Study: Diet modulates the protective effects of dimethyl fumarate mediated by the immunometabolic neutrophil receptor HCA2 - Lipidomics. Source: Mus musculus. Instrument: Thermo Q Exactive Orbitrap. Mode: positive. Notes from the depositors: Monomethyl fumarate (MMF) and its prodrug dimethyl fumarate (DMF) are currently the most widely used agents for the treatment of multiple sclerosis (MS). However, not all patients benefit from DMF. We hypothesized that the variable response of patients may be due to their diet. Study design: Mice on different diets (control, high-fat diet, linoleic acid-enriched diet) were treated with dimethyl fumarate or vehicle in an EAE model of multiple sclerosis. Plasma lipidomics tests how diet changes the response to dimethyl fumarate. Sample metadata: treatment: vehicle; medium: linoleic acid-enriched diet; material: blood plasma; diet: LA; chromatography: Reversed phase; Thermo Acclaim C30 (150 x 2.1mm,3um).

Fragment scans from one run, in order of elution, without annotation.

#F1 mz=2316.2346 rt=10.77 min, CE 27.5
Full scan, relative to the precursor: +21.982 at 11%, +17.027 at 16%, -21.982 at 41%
184.074	39
198.090	17
309.490	2
428.671	2
467.255	6
504.348	4
562.502	3
577.521	33
578.528	8
599.503	100
600.506	35
603.541	6
604.538	4
608.452	3
625.519	22
626.523	6
723.495	72
724.497	21
725.510	4
749.513	14
750.516	5
782.569	90
783.573	41
808.588	21
809.601	5
1309.033	3
1542.081	4
1793.648	4

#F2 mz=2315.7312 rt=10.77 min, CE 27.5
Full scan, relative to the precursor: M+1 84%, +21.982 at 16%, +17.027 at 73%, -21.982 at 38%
171.918	2
184.074	51
185.079	3
198.090	17
387.123	4
467.257	6
504.348	4
529.578	4
577.519	37
578.526	9
599.503	100
599.592	6
600.505	21
601.512	3
603.536	7
625.518	23
723.496	70
724.506	17
749.504	15
750.519	4
782.570	99
783.572	29
808.582	21
809.599	4
969.349	4

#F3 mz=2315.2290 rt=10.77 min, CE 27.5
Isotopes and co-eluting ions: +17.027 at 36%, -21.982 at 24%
159.848	3
159.862	3
176.071	4
184.074	89
185.077	5
198.090	19
242.107	4
296.855	5
385.044	5
512.079	5
577.520	27
599.503	91
600.511	15
625.524	21
723.497	62
724.505	15
725.792	6
749.514	18
760.587	13
782.569	100
783.575	20
808.589	15
831.923	5
1025.782	6
1368.962	8
1458.775	7
1588.512	8
2067.904	6

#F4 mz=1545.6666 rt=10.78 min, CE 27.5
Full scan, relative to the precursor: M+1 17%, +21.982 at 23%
184.074	100
198.090	3
760.596	2
786.607	2

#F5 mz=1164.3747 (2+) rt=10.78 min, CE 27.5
168.105	7
170.457	8
178.863	9
184.074	100
185.078	12
220.258	9
290.860	10
297.035	10
319.027	11
381.354	11
599.500	18
600.514	13
625.510	15
701.866	12
782.581	17

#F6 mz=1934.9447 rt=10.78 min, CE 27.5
146.982	85
154.260	8
181.333	9
184.074	48
189.619	8
192.187	9
198.090	29
209.343	10
213.189	8
213.850	9
258.827	10
298.263	10
345.412	11
374.482	11
461.886	11
515.819	13
577.518	30
599.503	100
625.531	23
630.686	12
698.353	14
723.494	84
749.514	15
782.571	72
783.577	21
808.588	26
1072.537	14
1165.981	14

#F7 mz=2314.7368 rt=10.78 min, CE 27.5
183.312	8
184.074	100
185.077	10
198.089	8
200.628	8
222.879	8
237.624	8
267.973	8
352.588	9
504.351	10
544.119	11
577.521	15
599.506	39
625.521	14
723.504	39
760.593	10
782.572	51
1985.443	13

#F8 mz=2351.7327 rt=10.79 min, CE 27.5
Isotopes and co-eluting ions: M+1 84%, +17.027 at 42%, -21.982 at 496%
184.074	100
198.089	27
208.374	7
591.859	10
599.507	38
600.508	9
649.524	29
723.498	28
749.513	12
773.507	16
782.576	34
783.582	11
817.601	13
832.582	14
867.499	11
988.709	11

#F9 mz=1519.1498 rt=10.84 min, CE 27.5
114.866	3
125.000	5
146.006	3
149.726	3
184.074	100
185.078	3
274.756	3
290.723	3
366.148	2
372.429	3
815.191	3
905.033	3
1043.516	3
1248.755	3

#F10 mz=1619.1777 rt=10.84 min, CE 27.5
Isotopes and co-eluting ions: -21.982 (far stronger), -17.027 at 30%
125.000	3
146.982	17
184.074	100
198.089	5
341.305	2
603.538	4
604.545	3
625.519	10
626.523	7
649.519	24
650.523	14
749.513	6
750.520	4
773.513	8
774.517	6
808.589	4
809.589	3
810.609	5
832.580	5
833.588	5

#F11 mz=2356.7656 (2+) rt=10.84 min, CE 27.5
364.411	11
456.934	13
599.511	17
625.518	25
649.521	16
749.513	22
750.518	21
756.146	15
760.584	74
761.601	21
782.570	34
783.566	21
786.606	54
787.618	18
808.587	26
809.602	39
810.603	100
811.612	32
936.700	15
1570.181	23
1934.200	17
2793.257	22
3206.000	20

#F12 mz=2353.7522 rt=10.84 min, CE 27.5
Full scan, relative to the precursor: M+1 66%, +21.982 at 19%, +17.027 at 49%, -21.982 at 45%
184.074	100
198.090	20
199.488	10
226.330	11
230.267	11
262.207	11
313.919	11
322.764	13
333.959	10
343.603	11
364.137	11
577.515	22
599.501	80
615.361	12
625.521	26
649.522	51
650.526	20
723.496	51
724.501	15
749.537	13
773.514	20
782.573	49
783.576	26
832.597	20
833.591	20
860.354	13
1275.884	15

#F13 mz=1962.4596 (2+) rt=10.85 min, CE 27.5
292.368	14
376.192	13
507.474	17
573.138	19
599.506	45
600.499	24
621.455	17
625.522	39
649.520	53
650.526	21
671.821	19
723.497	46
749.511	25
760.589	33
773.503	24
782.567	100
783.573	32
810.609	36
832.583	38
833.598	31
1596.279	20

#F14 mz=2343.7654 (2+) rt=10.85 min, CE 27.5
436.979	36
494.533	38
760.591	100
761.598	39
782.573	58
786.597	54
810.599	73
1420.395	38
1817.798	36
1842.629	42
3056.948	54
4248.390	45
4392.896	53

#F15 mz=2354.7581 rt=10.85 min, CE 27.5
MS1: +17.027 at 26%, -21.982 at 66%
166.398	4
176.364	5
178.810	5
184.074	100
198.089	11
230.038	6
321.600	6
361.838	7
416.915	7
531.961	7
567.712	7
599.502	33
600.509	12
625.521	15
649.523	21
650.527	9
723.505	16
724.502	15
749.516	12
782.577	20
783.579	8
808.581	10
832.592	14
1535.047	9

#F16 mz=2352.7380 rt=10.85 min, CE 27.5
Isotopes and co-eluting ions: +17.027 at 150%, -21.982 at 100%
164.322	11
184.074	100
187.185	11
243.694	11
286.238	14
396.241	17
599.505	38
649.530	18
650.516	17
723.493	36
742.050	17
782.570	45
791.903	18

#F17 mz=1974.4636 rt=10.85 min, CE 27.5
146.982	21
184.074	100
185.078	3
198.090	7
467.712	4
577.525	7
599.500	15
625.522	10
649.514	15
650.525	9
723.497	10
724.499	4
749.518	6
760.589	4
773.512	10
774.520	7
782.574	9
783.575	5
808.590	9
832.590	12
1191.284	4

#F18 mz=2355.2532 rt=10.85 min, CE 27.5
169.094	4
181.647	3
181.942	3
184.074	100
185.078	4
198.090	8
231.907	4
340.325	4
577.521	6
599.505	18
600.508	7
625.527	7
626.524	6
649.521	12
650.526	7
723.494	7
724.503	7
749.514	8
782.572	10
783.564	10
808.588	7
814.065	6
821.680	6
832.584	7
1114.048	6
1114.959	6
1659.428	6
2193.359	7

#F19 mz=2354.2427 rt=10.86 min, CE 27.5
174.352	8
184.074	100
198.090	23
215.820	10
223.654	11
416.701	12
577.518	18
599.503	38
600.501	21
649.520	40
650.523	17
723.504	22
731.843	12
773.511	26
782.572	37
783.573	32
832.581	16
1421.006	16
2082.226	18

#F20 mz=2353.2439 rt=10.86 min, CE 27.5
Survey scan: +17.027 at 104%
162.105	13
184.074	100
186.000	18
195.100	18
198.089	17
218.446	15
228.387	21
263.939	17
406.687	20
599.503	68
649.520	55
688.905	23
723.507	32
782.568	70
1240.289	25
1508.857	23

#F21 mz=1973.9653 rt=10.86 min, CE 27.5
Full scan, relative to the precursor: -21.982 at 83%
135.734	4
146.982	28
147.057	4
169.380	5
184.074	100
198.091	7
599.504	21
600.499	10
607.079	7
625.521	15
649.516	32
650.527	13
723.498	10
724.503	17
754.234	8
773.514	13
782.570	24
808.586	11
832.582	15
1339.674	9
1374.696	10

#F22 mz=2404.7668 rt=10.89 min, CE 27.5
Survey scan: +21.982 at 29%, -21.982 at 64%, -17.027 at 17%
184.074	100
198.090	15
341.306	6
577.522	4
578.530	3
599.501	22
600.509	10
603.538	6
625.519	26
626.521	5
627.536	10
649.519	88
650.522	47
651.529	9
723.497	14
724.505	7
749.512	13
773.512	44
774.515	25
775.516	5
782.568	19
783.574	8
808.586	16
809.591	5
810.596	6
832.585	44
833.590	21
834.592	8

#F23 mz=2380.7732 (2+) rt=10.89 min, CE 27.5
377.982	9
599.512	15
600.508	10
625.517	13
626.519	11
649.520	30
650.516	19
684.814	9
723.494	14
749.509	11
760.590	41
761.589	14
773.515	20
774.518	26
782.572	29
783.573	17
784.571	11
808.587	24
809.591	9
810.601	100
811.606	24
832.588	33
833.589	27
1570.193	21
2768.551	11
3008.930	11
4119.492	10
4182.072	13

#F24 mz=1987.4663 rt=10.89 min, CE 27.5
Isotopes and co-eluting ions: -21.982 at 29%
146.982	12
184.074	100
185.077	4
198.090	6
319.000	2
354.133	2
405.374	2
421.825	2
526.337	2
599.501	10
612.718	2
625.517	3
649.518	20
650.523	10
723.495	5
724.502	3
773.504	10
774.514	4
782.577	10
808.578	4
810.603	4
832.582	10
833.589	6
1529.023	4

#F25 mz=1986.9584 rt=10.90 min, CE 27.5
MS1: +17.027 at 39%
146.982	19
146.991	2
184.074	100
198.089	8
297.976	3
343.890	4
380.756	4
577.526	6
599.504	13
625.523	9
649.516	31
650.528	8
723.495	9
724.500	5
749.510	6
773.515	16
782.569	14
783.576	7
808.589	7
810.601	7
832.589	16
833.596	5

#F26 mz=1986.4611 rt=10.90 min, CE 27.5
145.374	4
146.982	27
184.074	100
190.243	5
198.090	7
262.329	7
272.508	6
316.910	6
599.501	20
616.384	8
649.521	55
723.496	17
773.516	25
774.505	8
782.565	30
808.575	8
810.602	8
832.583	16
1243.022	9
1627.633	10
1743.112	10

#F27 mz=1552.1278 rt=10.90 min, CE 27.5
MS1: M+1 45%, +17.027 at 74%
112.279	2
142.737	3
144.966	3
165.210	3
171.332	4
183.590	3
183.736	3
184.074	100
211.855	3
257.235	4
313.710	6
332.005	4
552.042	5
727.295	6
1470.795	6

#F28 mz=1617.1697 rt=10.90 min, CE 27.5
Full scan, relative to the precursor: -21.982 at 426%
146.982	45
184.074	53
198.090	15
212.903	9
229.556	9
240.271	9
266.919	10
273.217	11
293.703	10
565.784	13
566.663	12
649.522	100
650.527	14
773.517	38
832.586	31

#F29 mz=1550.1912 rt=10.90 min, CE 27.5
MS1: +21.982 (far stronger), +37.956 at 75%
110.085	3
122.910	3
150.051	4
164.784	4
184.074	100
185.077	22
186.079	9
203.034	4
209.736	4
215.062	4
253.059	5
271.058	5
490.183	6
538.365	6
801.393	7

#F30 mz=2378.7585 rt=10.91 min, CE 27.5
184.074	100
185.077	11
198.089	17
287.762	8
387.760	8
437.732	9
504.102	9
547.129	10
558.046	9
577.527	12
599.506	28
625.515	17
649.517	51
650.524	17
724.505	11
773.515	17
775.876	10
782.571	27
808.584	21
832.069	11
832.591	24
833.589	13
1173.698	10
1267.722	11
1502.917	11
